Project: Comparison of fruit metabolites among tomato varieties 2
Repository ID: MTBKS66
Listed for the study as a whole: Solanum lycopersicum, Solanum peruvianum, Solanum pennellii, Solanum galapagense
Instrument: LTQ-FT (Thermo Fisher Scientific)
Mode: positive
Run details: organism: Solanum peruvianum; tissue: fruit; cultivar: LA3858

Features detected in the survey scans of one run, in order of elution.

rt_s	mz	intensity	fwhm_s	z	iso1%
2760	932.634	1.8e4	35	1	42
2760	810.883	7.8e3	20	-	-
2762	309.998	2.4e4	20	-	-
2762	541.616	1.3e4	10	-	-
2762	1103.711	1.1e4	32	-	-
2762	469.348	6.7e3	50	-	-
2762	143.061	6.7e3	19	-	-
2762	811.403	5.6e3	12	-	-
2764	541.283	3.1e4	42	-	-
2764	502.375	3.1e4	17	-	-
2764	540.604	1.3e4	20	-	-
2764	1124.644	1.2e4	70	-	-
2764	1139.615	9.4e3	73	-	-
2765	753.555	1.8e4	45	-	-
2765	338.343	1.5e4	27	-	-
2767	327.272	1.2e4	50	-	-
2767	1392.858	1.1e4	12	-	-
2770	1495.760	1.0e4	19	-	-
2770	235.174	7.1e3	19	-	-
2772	470.359	7.8e3	14	-	-
2774	458.349	1.8e4	15	-	-
2776	367.286	3.6e4	12	-	-
2776	308.001	2.3e4	59	-	-
2779	249.206	1.8e4	40	-	-
2781	236.184	8.2e4	22	-	-
2781	758.540	8.4e3	17	-	-
2786	309.998	2.1e4	30	-	-
2786	740.507	9.6e3	15	-	-
2786	1094.861	9.0e3	22	-	-
2787	818.918	1.0e4	14	-	-
2789	266.233	1.5e4	20	-	-
2789	1103.711	1.4e4	15	-	-
2789	810.382	1.1e4	17	-	-
2789	469.347	7.4e3	20	-	-
2792	611.278	7.1e3	20	-	-
2792	758.590	5.9e3	23	-	-
2792	609.311	5.9e3	37	-	-
2792	1118.680	5.2e3	13	-	-
2796	609.292	3.5e4	71	1	19
2796	379.030	6.4e3	15	-	-
